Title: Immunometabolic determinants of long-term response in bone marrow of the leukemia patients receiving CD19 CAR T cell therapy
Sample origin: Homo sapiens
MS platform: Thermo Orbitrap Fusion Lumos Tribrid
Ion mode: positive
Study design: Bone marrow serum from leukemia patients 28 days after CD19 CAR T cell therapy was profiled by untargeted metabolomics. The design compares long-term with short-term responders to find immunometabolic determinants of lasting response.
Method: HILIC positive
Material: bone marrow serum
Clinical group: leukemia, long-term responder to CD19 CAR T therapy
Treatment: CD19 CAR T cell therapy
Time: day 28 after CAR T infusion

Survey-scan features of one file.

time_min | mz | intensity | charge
7.45 | 277.999 | 4.2e5 | -
7.45 | 245.099 | 1.9e5 | -
7.46 | 114.066 | 3.5e5 | -
7.46 | 763.023 | 3.0e5 | -
7.46 | 374.303 | 1.6e5 | -
7.47 | 318.047 | 7.4e5 | -
7.47 | 601.029 | 5.9e5 | -
7.47 | 518.020 | 5.7e5 | -
7.47 | 118.086 | 5.6e5 | -
7.47 | 72.081 | 3.4e5 | -
7.48 | 519.026 | 1.1e6 | 1
7.48 | 357.261 | 4.8e5 | -
7.48 | 204.123 | 2.7e5 | -
7.48 | 283.224 | 1.6e5 | -
7.49 | 166.017 | 9.9e5 | -
7.49 | 332.032 | 7.9e5 | -
7.49 | 162.998 | 5.3e5 | -
7.49 | 184.980 | 4.4e5 | -
7.49 | 266.983 | 3.3e5 | -
7.49 | 157.097 | 2.9e5 | -
7.49 | 262.038 | 2.9e5 | -
7.50 | 194.117 | 5.6e5 | -
7.50 | 336.116 | 2.9e5 | -
7.50 | 348.986 | 1.9e5 | -
7.51 | 266.173 | 2.2e5 | -
7.51 | 277.089 | 1.9e5 | -
7.52 | 83.060 | 4.7e5 | -
7.52 | 350.981 | 3.2e5 | -
7.52 | 406.044 | 2.6e5 | -
7.52 | 268.972 | 2.1e5 | -
7.52 | 328.966 | 1.7e5 | -
7.53 | 324.041 | 7.1e5 | -
7.53 | 202.969 | 4.9e5 | -
7.53 | 351.027 | 4.3e5 | -
7.53 | 326.056 | 4.2e5 | -
7.53 | 179.079 | 3.3e5 | -
7.53 | 762.019 | 2.1e5 | -
7.54 | 271.002 | 1.5e6 | -
7.54 | 244.954 | 1.1e6 | -
7.54 | 292.960 | 1.1e6 | -
7.54 | 366.975 | 5.4e5 | -
7.54 | 140.068 | 4.6e5 | -
7.54 | 408.960 | 4.4e5 | -
7.54 | 456.966 | 4.2e5 | -
7.54 | 538.969 | 3.5e5 | -
7.54 | 326.957 | 3.1e5 | -
7.54 | 721.001 | 1.7e5 | -
7.54 | 186.977 | 1.7e5 | -
7.54 | 530.982 | 1.6e5 | -
7.54 | 374.963 | 6.7e5 | -
7.54 | 178.289 | 6.6e5 | -
7.54 | 226.988 | 5.7e5 | -
7.54 | 490.963 | 3.0e5 | -
7.54 | 638.999 | 2.9e5 | -
7.54 | 421.233 | 2.7e5 | -
7.54 | 381.012 | 2.0e5 | -
7.54 | 572.966 | 1.7e5 | -
7.55 | 246.951 | 3.8e5 | -
7.55 | 282.978 | 3.4e5 | -
7.55 | 166.086 | 2.4e5 | -
7.55 | 104.998 | 2.3e5 | -
7.56 | 394.044 | 1.1e6 | -
7.56 | 476.047 | 8.9e5 | -
7.56 | 230.038 | 7.2e5 | -
7.56 | 104.997 | 5.3e5 | -
7.56 | 558.049 | 4.5e5 | -
7.56 | 250.178 | 4.1e5 | -
7.56 | 280.188 | 2.1e5 | -
7.56 | 252.157 | 1.7e5 | -
7.57 | 104.071 | 6.1e5 | -
7.57 | 74.096 | 5.6e5 | -
7.57 | 288.121 | 2.0e5 | -
7.57 | 328.966 | 1.8e5 | -
7.57 | 410.970 | 1.7e5 | -
7.58 | 437.023 | 1.0e6 | -
7.58 | 519.026 | 3.9e5 | -
7.58 | 332.032 | 2.8e5 | -
7.59 | 521.036 | 1.3e6 | -
7.59 | 499.054 | 1.2e6 | -
7.59 | 249.026 | 9.2e5 | -
7.59 | 307.032 | 6.4e5 | -
7.59 | 166.017 | 3.8e5 | -
7.60 | 184.980 | 1.7e6 | -
7.60 | 329.013 | 1.2e6 | -
7.60 | 266.983 | 1.1e6 | -
7.60 | 348.986 | 7.1e5 | -
7.61 | 80.131 | 1.5e6 | -
7.61 | 430.989 | 4.2e5 | -
7.62 | 597.011 | 1.7e6 | -
7.62 | 267.089 | 1.5e6 | 1
7.62 | 313.235 | 9.3e5 | -
7.62 | 251.137 | 5.0e5 | -
7.62 | 679.013 | 5.0e5 | -
7.62 | 300.121 | 3.5e5 | -
7.62 | 349.092 | 3.4e5 | -
7.62 | 316.116 | 3.2e5 | -
7.62 | 556.995 | 2.7e5 | -
7.62 | 263.137 | 2.4e5 | -
7.62 | 326.957 | 2.2e5 | -
7.62 | 164.029 | 2.1e5 | -
